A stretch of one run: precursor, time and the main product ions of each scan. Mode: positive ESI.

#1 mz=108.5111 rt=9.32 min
99.5093 (100) / 106.0092 (87)

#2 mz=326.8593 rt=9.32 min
90.9716 (100) / 112.0235 (7) / 158.0603 (7) / 158.9570 (36) / 162.8994 (6) / 184.0666 (7) / 190.8950 (8) / 213.1263 (4) / 225.1314 (7) / 228.8885 (7) / 237.0818 (8) / 254.0805 (6) / 263.8680 (14) / 279.8789 (10) / 281.8719 (7) / 285.0913 (6) / 287.8784 (8) / 310.2978 (4) / 311.2132 (5) / 325.1429 (17)

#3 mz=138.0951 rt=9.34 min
80.9418 (5) / 83.0574 (8) / 96.0622 (5) / 96.0807 (13) / 96.8890 (6) / 98.0572 (10) / 121.0625 (12) / 122.0812 (8) / 123.0844 (5) / 138.0948 (100)

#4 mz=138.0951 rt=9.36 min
80.0442 (9) / 80.9412 (15) / 82.0617 (16) / 93.0645 (8) / 95.0828 (8) / 110.0703 (11) / 121.0586 (8) / 121.0790 (17) / 138.0960 (100)

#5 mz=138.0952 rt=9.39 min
79.0394 (9) / 80.9439 (5) / 96.0773 (7) / 98.0680 (6) / 110.0596 (8) / 111.0732 (5) / 121.0628 (7) / 123.0709 (7) / 138.0956 (100)

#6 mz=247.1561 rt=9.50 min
80.9449 (26) / 90.9765 (7) / 107.9623 (13) / 124.0811 (100) / 125.0861 (13) / 136.0625 (4) / 138.0478 (7) / 148.0815 (12) / 166.0889 (3) / 181.9525 (4) / 189.0083 (4) / 189.1061 (5) / 192.9732 (5) / 206.1313 (8) / 228.2297 (5) / 229.0366 (4) / 247.1597 (19)

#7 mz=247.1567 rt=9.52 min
80.9420 (13) / 107.9634 (5) / 124.0816 (100) / 125.0867 (12) / 147.0520 (4) / 148.0604 (7) / 148.0834 (11) / 171.0654 (6) / 173.0956 (6) / 175.1205 (4) / 189.0626 (10) / 190.0897 (4) / 199.9706 (6) / 205.1383 (4) / 206.1031 (3) / 206.1342 (8) / 230.0886 (6) / 231.1484 (5) / 238.8219 (4) / 245.1152 (5)

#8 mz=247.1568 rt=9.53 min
80.9447 (15) / 90.9710 (4) / 92.0449 (3) / 105.0639 (3) / 107.0602 (3) / 107.9628 (5) / 123.0839 (4) / 124.0571 (3) / 124.0817 (100) / 125.0545 (5) / 125.0860 (3) / 134.0663 (3) / 135.1125 (3) / 137.9620 (3) / 148.0767 (4) / 159.0908 (4) / 163.9579 (9) / 176.0613 (4) / 189.1078 (3) / 199.9915 (4) / 206.1386 (13) / 247.1579 (10)

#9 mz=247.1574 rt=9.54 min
80.9428 (20) / 92.0461 (4) / 107.0590 (14) / 107.9659 (5) / 110.0689 (5) / 117.0350 (5) / 124.0822 (100) / 125.0975 (10) / 148.0761 (6) / 149.0763 (6) / 158.9813 (6) / 163.1225 (5) / 165.0884 (4) / 176.1124 (5) / 183.9617 (5) / 189.1079 (6) / 197.0503 (6) / 206.1381 (7) / 207.1347 (7) / 247.1605 (13)

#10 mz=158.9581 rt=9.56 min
90.9738 (100) / 99.0512 (11) / 120.0728 (8) / 133.0711 (8) / 134.9625 (5) / 147.9493 (9)

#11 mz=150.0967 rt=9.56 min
80.9449 (7) / 82.0591 (10) / 110.1400 (9) / 133.0753 (9) / 133.9708 (5) / 136.0967 (15) / 137.0886 (8) / 150.0959 (100)

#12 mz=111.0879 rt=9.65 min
87.9998 (19) / 93.0383 (6) / 97.0047 (17) / 106.0111 (5) / 111.0894 (100)

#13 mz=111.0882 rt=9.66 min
88.0013 (11) / 96.9803 (4) / 97.0064 (18) / 98.0056 (6) / 106.0130 (11) / 107.0050 (5) / 111.0884 (100)

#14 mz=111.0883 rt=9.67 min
88.0017 (4) / 89.0029 (4) / 97.0066 (10) / 97.9935 (3) / 99.0013 (3) / 106.0120 (7) / 107.0099 (6) / 111.0879 (100)

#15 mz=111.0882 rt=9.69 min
88.0043 (10) / 97.0075 (16) / 98.0055 (8) / 106.0122 (10) / 107.0080 (4) / 111.0879 (100)

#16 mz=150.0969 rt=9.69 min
77.9218 (7) / 94.0638 (7) / 109.0727 (5) / 110.0826 (12) / 110.0970 (10) / 123.0908 (10) / 132.0448 (6) / 132.0770 (13) / 133.0696 (8) / 150.0987 (100)

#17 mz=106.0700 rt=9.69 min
79.0514 (49) / 103.0506 (48) / 106.0686 (100)

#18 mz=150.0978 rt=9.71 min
80.9476 (50) / 82.0543 (100) / 95.0583 (82) / 109.0723 (88) / 122.1073 (82) / 133.0710 (53) / 133.0911 (59) / 135.0516 (71)

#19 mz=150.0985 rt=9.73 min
80.9469 (30) / 109.0728 (8) / 110.0724 (9) / 123.0508 (10) / 123.0945 (11) / 126.9636 (5) / 133.0741 (13) / 135.0980 (9) / 136.0921 (9) / 150.1006 (100)

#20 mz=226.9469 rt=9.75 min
83.0819 (8) / 90.9734 (100) / 97.0956 (10) / 101.0689 (8) / 108.9787 (8) / 116.9673 (7) / 126.0850 (7) / 143.9550 (11) / 148.9477 (9) / 154.0700 (8) / 158.9635 (16) / 161.9613 (10) / 163.9632 (10) / 167.0277 (7) / 167.1735 (8) / 170.0664 (9) / 171.0999 (7) / 173.1030 (14) / 181.0828 (8) / 184.1975 (20) / 184.9890 (14) / 195.0992 (8)

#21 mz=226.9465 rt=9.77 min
86.0933 (16) / 90.9735 (100) / 97.0993 (17) / 98.1054 (11) / 111.1074 (12) / 114.9543 (8) / 116.9590 (8) / 131.0160 (9) / 135.9670 (8) / 141.9955 (10) / 148.0710 (9) / 158.9596 (17) / 161.9629 (18) / 163.9581 (9) / 167.1747 (11) / 171.9793 (9) / 182.0293 (12) / 183.1446 (10) / 184.0815 (10) / 187.1071 (12) / 189.0736 (8) / 211.1212 (11)

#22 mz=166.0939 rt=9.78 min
81.0445 (3) / 83.0562 (3) / 84.0430 (10) / 84.0685 (4) / 98.0767 (2) / 109.0828 (2) / 123.0919 (3) / 124.0843 (100) / 125.0483 (3) / 125.0802 (14) / 126.0660 (2) / 136.0958 (3) / 138.1271 (2) / 139.1256 (3) / 148.0846 (8) / 148.9411 (2) / 149.0355 (2) / 149.0815 (2) / 166.0938 (84)

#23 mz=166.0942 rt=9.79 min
84.0420 (8) / 107.0832 (3) / 108.0566 (3) / 108.0823 (3) / 120.0775 (2) / 122.0797 (2) / 123.0902 (5) / 124.0518 (2) / 124.0851 (100) / 125.0748 (11) / 126.0902 (2) / 126.1166 (1) / 135.0903 (2) / 136.0999 (2) / 137.0987 (2) / 138.1328 (2) / 139.1201 (2) / 148.0493 (2) / 148.0799 (3) / 149.0309 (2) / 149.0826 (6) / 166.0942 (82)

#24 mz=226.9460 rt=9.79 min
90.9743 (100) / 114.9516 (17) / 124.0809 (10) / 132.9570 (8) / 140.9909 (9) / 143.9620 (8) / 147.0883 (12) / 147.9727 (5) / 158.9548 (36) / 161.9628 (8) / 171.0633 (8) / 184.0826 (9) / 184.2072 (20) / 184.9821 (9) / 197.0952 (16) / 201.1168 (11) / 204.9822 (5)

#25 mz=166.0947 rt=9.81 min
84.0416 (3) / 106.0643 (4) / 107.0609 (4) / 108.0685 (3) / 109.0722 (4) / 120.0748 (2) / 123.0604 (2) / 123.0888 (2) / 124.0840 (100) / 125.0912 (8) / 126.0769 (1) / 126.0961 (2) / 129.0104 (1) / 131.0449 (3) / 140.0626 (3) / 148.0786 (6) / 149.0769 (2) / 150.0613 (4) / 151.9498 (2) / 166.0948 (93)

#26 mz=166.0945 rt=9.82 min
80.9418 (2) / 84.0395 (5) / 84.0525 (2) / 97.0731 (3) / 107.0581 (7) / 107.0820 (2) / 120.0731 (6) / 121.0774 (2) / 123.0900 (3) / 124.0842 (75) / 125.0813 (16) / 126.0610 (2) / 126.0764 (3) / 127.0435 (2) / 135.0905 (3) / 138.0949 (2) / 147.0913 (2) / 148.0840 (4) / 149.0491 (2) / 149.0812 (2) / 151.0917 (2) / 166.0956 (100)

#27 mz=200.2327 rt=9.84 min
100.1103 (7) / 121.0780 (12) / 126.0626 (11) / 128.1356 (9) / 154.0632 (9) / 156.0628 (9) / 158.0726 (6) / 158.1002 (18) / 160.0811 (8) / 172.0835 (12) / 173.1023 (12) / 200.2316 (100)

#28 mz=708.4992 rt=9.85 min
81.0301 (4) / 251.0398 (12) / 327.0695 (34) / 328.0695 (4) / 383.1338 (19) / 384.1403 (9) / 439.1967 (46) / 440.2030 (11) / 495.2576 (73) / 496.2577 (15) / 551.3187 (19) / 552.3179 (8) / 607.3786 (35) / 608.3765 (7) / 663.4424 (100) / 664.4512 (40) / 665.4405 (10) / 705.7970 (4) / 706.1340 (30) / 706.4693 (51) / 706.8033 (20) / 708.4961 (16)

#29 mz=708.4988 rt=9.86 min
251.0423 (9) / 327.0728 (25) / 328.0761 (5) / 383.1327 (14) / 384.1413 (4) / 439.1943 (37) / 440.2027 (7) / 495.2567 (65) / 496.2614 (19) / 497.2648 (4) / 551.3190 (13) / 552.3298 (5) / 607.3795 (22) / 608.3879 (9) / 609.3800 (3) / 663.4419 (100) / 664.4468 (43) / 665.4504 (8) / 706.1356 (20) / 706.4704 (18) / 706.8041 (12) / 708.4984 (10)

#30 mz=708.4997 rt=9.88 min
251.0442 (13) / 307.1032 (4) / 327.0734 (29) / 328.0775 (7) / 383.1334 (20) / 384.1412 (5) / 439.1955 (33) / 440.1997 (10) / 495.2581 (79) / 496.2601 (26) / 497.2702 (3) / 551.3210 (16) / 552.3184 (4) / 607.3817 (30) / 608.3897 (7) / 663.4418 (100) / 664.4465 (43) / 665.4545 (9) / 706.1363 (14) / 706.4772 (14) / 706.8042 (7) / 708.5011 (13)

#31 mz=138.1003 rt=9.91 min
91.0570 (4) / 96.0726 (7) / 97.0634 (8) / 98.0702 (8) / 111.0577 (6) / 123.0535 (6) / 138.1025 (100)

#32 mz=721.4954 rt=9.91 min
80.9511 (6) / 90.9761 (4) / 171.9959 (4) / 186.9891 (4) / 226.9463 (14) / 268.9233 (5) / 278.8967 (6) / 325.2223 (5) / 327.0202 (5) / 327.0716 (7) / 439.1918 (15) / 446.7066 (4) / 495.2656 (23) / 587.5519 (4) / 662.4087 (6) / 663.3773 (5) / 663.4454 (16) / 664.4442 (4) / 685.3334 (5) / 685.4268 (100) / 686.4348 (20) / 719.9300 (4)

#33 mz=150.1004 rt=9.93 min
80.9364 (7) / 93.0419 (7) / 107.0614 (8) / 109.0735 (9) / 110.0791 (15) / 124.0869 (11) / 132.0518 (6) / 132.0779 (5) / 136.0895 (11) / 150.0997 (100)

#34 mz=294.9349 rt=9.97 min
85.0613 (9) / 90.9744 (100) / 158.9256 (8) / 158.9608 (84) / 159.0556 (5) / 179.0919 (5) / 202.9922 (12) / 212.0989 (8) / 226.9553 (26) / 227.9426 (14) / 233.0782 (8) / 235.0931 (10) / 236.1372 (8) / 249.0636 (10) / 254.2816 (8) / 266.1516 (8) / 275.1641 (9) / 293.1312 (11) / 293.1830 (8)

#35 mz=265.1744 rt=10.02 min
83.0602 (10) / 90.9743 (4) / 107.0584 (7) / 124.0832 (26) / 125.0536 (4) / 125.0698 (8) / 142.0957 (6) / 147.0746 (3) / 148.0854 (69) / 149.0863 (8) / 165.1106 (100) / 165.1425 (4) / 166.0975 (32) / 205.1199 (4) / 206.1376 (78) / 206.1895 (4) / 207.1224 (98) / 208.1224 (17) / 209.1256 (3) / 213.9893 (5) / 223.0043 (4) / 265.1780 (17)

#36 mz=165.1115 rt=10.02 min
107.0562 (16) / 108.0778 (3) / 119.9724 (4) / 122.0988 (3) / 123.0847 (11) / 124.0865 (100) / 125.0798 (12) / 126.0722 (3) / 134.0557 (4) / 134.9199 (2) / 134.9534 (4) / 135.9655 (3) / 138.0942 (2) / 147.0899 (5) / 148.0619 (4) / 148.0872 (25) / 149.0868 (10) / 149.1074 (4) / 150.0773 (5) / 165.1135 (55)

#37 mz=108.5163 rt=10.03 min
87.0049 (29) / 88.0040 (23) / 93.9559 (9) / 95.9495 (5) / 96.0085 (49) / 96.9830 (9) / 97.0070 (74) / 97.0906 (9) / 98.0068 (9) / 99.0065 (12) / 100.0104 (15) / 106.0144 (100)

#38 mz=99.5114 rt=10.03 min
74.9308 (1) / 77.9987 (2) / 78.9992 (1) / 87.0019 (3) / 88.0033 (29) / 89.0031 (6) / 92.9487 (4) / 96.0084 (1) / 97.0082 (100) / 97.0643 (1) / 98.0064 (14)

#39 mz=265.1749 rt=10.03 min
83.0585 (19) / 84.0166 (6) / 84.0719 (7) / 85.0394 (6) / 107.0594 (16) / 119.9343 (5) / 124.0865 (27) / 125.0928 (6) / 142.0945 (7) / 143.0609 (7) / 148.0849 (74) / 165.1140 (73) / 166.0969 (23) / 186.8806 (6) / 192.9283 (5) / 205.8587 (8) / 206.1378 (100) / 207.1211 (73) / 208.1182 (6) / 208.8808 (6) / 258.8836 (9) / 265.1742 (8)

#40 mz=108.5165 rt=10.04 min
77.9968 (2) / 78.9989 (5) / 86.0055 (7) / 87.0034 (55) / 88.0032 (14) / 88.9439 (2) / 90.0640 (3) / 95.0099 (12) / 95.9848 (4) / 96.0078 (100) / 97.0088 (23) / 98.0124 (18) / 105.0127 (9) / 106.0137 (27)

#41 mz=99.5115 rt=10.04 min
74.9333 (1) / 78.9972 (4) / 79.9922 (2) / 87.0029 (10) / 88.0022 (20) / 89.0015 (4) / 92.9496 (1) / 96.0075 (10) / 97.0084 (100) / 97.0638 (1) / 98.0064 (11)

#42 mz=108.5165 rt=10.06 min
77.9919 (2) / 82.9948 (2) / 86.0065 (11) / 86.9628 (2) / 87.0035 (95) / 87.9867 (2) / 88.0022 (5) / 90.9470 (2) / 92.9407 (2) / 94.0541 (2) / 95.0107 (11) / 95.0307 (1) / 96.0080 (100) / 97.0075 (6) / 98.0103 (9) / 98.9073 (2) / 99.0126 (3) / 99.9467 (1) / 104.0173 (4) / 105.0142 (11) / 106.0140 (13) / 106.0336 (8)

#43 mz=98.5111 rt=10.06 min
77.9980 (4) / 83.9978 (4) / 87.0040 (81) / 88.0122 (6) / 88.0258 (4) / 88.9997 (11) / 90.0074 (5) / 90.9490 (7) / 96.0083 (100) / 97.0084 (57)

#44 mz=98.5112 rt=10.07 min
77.9963 (6) / 78.9991 (2) / 84.9478 (1) / 86.0210 (1) / 87.0035 (100) / 87.1032 (2) / 88.0025 (9) / 88.0239 (1) / 90.9476 (5) / 95.0106 (6) / 96.0086 (97) / 97.0089 (25)

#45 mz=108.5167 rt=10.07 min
77.9983 (5) / 83.9990 (1) / 86.0042 (13) / 86.0579 (2) / 86.9037 (2) / 87.0034 (100) / 88.0020 (2) / 89.9554 (1) / 93.9716 (2) / 95.0111 (15) / 96.0083 (95) / 96.1030 (1) / 96.1265 (1) / 96.9777 (2) / 97.0101 (6) / 98.0100 (2) / 99.0115 (3) / 99.9460 (2) / 105.0145 (19) / 107.0069 (2)

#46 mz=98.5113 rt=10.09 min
77.9990 (10) / 78.9947 (1) / 86.0067 (2) / 87.0037 (100) / 87.1071 (1) / 88.0028 (10) / 89.0004 (1) / 90.9441 (2) / 94.0106 (1) / 95.0102 (6) / 95.9873 (2) / 96.0087 (99) / 97.0089 (9)

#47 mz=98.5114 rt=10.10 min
77.9980 (7) / 82.9943 (2) / 86.0060 (5) / 87.0036 (88) / 87.0744 (2) / 88.0060 (3) / 88.0224 (4) / 88.9451 (1) / 90.9492 (1) / 95.0116 (8) / 95.9341 (1) / 96.0086 (100) / 97.0092 (9)

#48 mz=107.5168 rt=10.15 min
81.9974 (31) / 86.0057 (70) / 86.9869 (23) / 87.0024 (40) / 88.9327 (30) / 94.9898 (40) / 95.0102 (85) / 96.0091 (100) / 97.0336 (37) / 98.0135 (69) / 105.0155 (27) / 105.9818 (24)

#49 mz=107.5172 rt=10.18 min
76.9990 (14) / 78.1013 (9) / 86.0060 (100) / 87.0034 (43) / 88.9283 (6) / 88.9507 (8) / 95.0116 (46) / 96.0101 (65) / 97.0264 (10) / 104.0191 (18) / 105.0176 (10)

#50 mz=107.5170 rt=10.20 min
77.0028 (8) / 81.9368 (6) / 85.0079 (9) / 86.0064 (84) / 86.0490 (6) / 87.0035 (42) / 88.9327 (7) / 89.9636 (13) / 93.0224 (8) / 94.9751 (3) / 95.0113 (100) / 96.0090 (49) / 97.0080 (6) / 98.0134 (8) / 105.0131 (20)

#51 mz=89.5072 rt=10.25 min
77.9992 (5) / 86.0073 (3) / 87.0042 (100)

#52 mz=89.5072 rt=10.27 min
77.9977 (3) / 86.0063 (3) / 87.0042 (100) / 88.0047 (1)

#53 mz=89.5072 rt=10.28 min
77.9985 (3) / 86.0065 (3) / 87.0039 (100) / 88.0050 (2)

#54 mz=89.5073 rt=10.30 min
77.9996 (7) / 81.9361 (1) / 86.0051 (3) / 87.0038 (100) / 88.0053 (1)

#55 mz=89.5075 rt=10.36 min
77.9987 (7) / 86.0067 (5) / 86.9293 (1) / 87.0042 (100) / 87.0812 (1) / 87.1001 (1)

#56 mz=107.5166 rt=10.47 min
79.0115 (16) / 81.9930 (13) / 86.0053 (100) / 90.9483 (17) / 95.0137 (24) / 95.0792 (8) / 96.0086 (25) / 104.0187 (11) / 105.9343 (6)

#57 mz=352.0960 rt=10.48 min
125.0715 (14) / 133.9598 (19) / 135.0864 (13) / 157.0025 (15) / 157.9743 (13) / 173.9676 (17) / 181.1332 (13) / 201.8604 (14) / 229.0269 (15) / 241.0287 (14) / 242.0247 (19) / 247.9321 (14) / 284.0847 (17) / 285.1073 (17) / 287.0318 (21) / 291.8641 (17) / 295.1244 (17) / 296.9320 (14) / 301.8679 (16) / 307.0414 (14) / 329.0757 (100) / 339.9546 (14)

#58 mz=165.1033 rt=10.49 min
74.9555 (13) / 84.9592 (62) / 88.9472 (11) / 90.9476 (17) / 96.0820 (11) / 97.9702 (10) / 116.9515 (13) / 120.9855 (13) / 122.0771 (20) / 123.0889 (24) / 124.0855 (39) / 132.0671 (13) / 135.0870 (24) / 135.9586 (16) / 136.9721 (13) / 137.1121 (19) / 139.1200 (18) / 142.0239 (11) / 142.9691 (18) / 143.9960 (18) / 148.0808 (16) / 165.1042 (100)

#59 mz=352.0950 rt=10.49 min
127.9297 (12) / 142.0345 (13) / 152.0604 (11) / 177.9791 (11) / 182.9881 (12) / 184.9991 (13) / 191.9388 (15) / 199.0172 (10) / 209.0055 (12) / 226.0028 (15) / 229.0173 (15) / 276.8701 (11) / 281.0485 (12) / 282.8600 (12) / 303.3513 (12) / 305.0967 (14) / 311.0686 (23) / 327.1310 (11) / 327.3343 (11) / 329.0786 (100) / 330.0820 (20) / 331.1118 (17)

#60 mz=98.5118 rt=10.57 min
77.9975 (6) / 82.0655 (4) / 82.9977 (4) / 86.0022 (7) / 87.0048 (82) / 88.0048 (5) / 90.9510 (3) / 96.0081 (100) / 97.0065 (6)

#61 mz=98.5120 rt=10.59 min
78.0002 (7) / 86.0067 (7) / 87.0037 (100) / 90.9482 (8) / 95.0096 (3) / 96.0092 (84) / 97.0084 (4)

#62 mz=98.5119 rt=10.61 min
77.9989 (15) / 79.0167 (3) / 86.0065 (4) / 87.0046 (100) / 87.0413 (3) / 88.0218 (7) / 90.9412 (5) / 95.9731 (3) / 96.0089 (95) / 97.0078 (5)

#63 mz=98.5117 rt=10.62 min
77.9980 (2) / 86.0044 (4) / 86.0671 (2) / 87.0035 (100) / 87.0483 (4) / 87.0672 (2) / 87.1158 (2) / 90.9464 (14) / 91.9632 (2) / 96.0083 (92) / 97.0098 (10)

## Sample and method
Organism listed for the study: Escherichia coli
Instrument: maXis 4G
Sample: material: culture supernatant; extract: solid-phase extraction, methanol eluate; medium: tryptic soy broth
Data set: AMG Bloom Attack
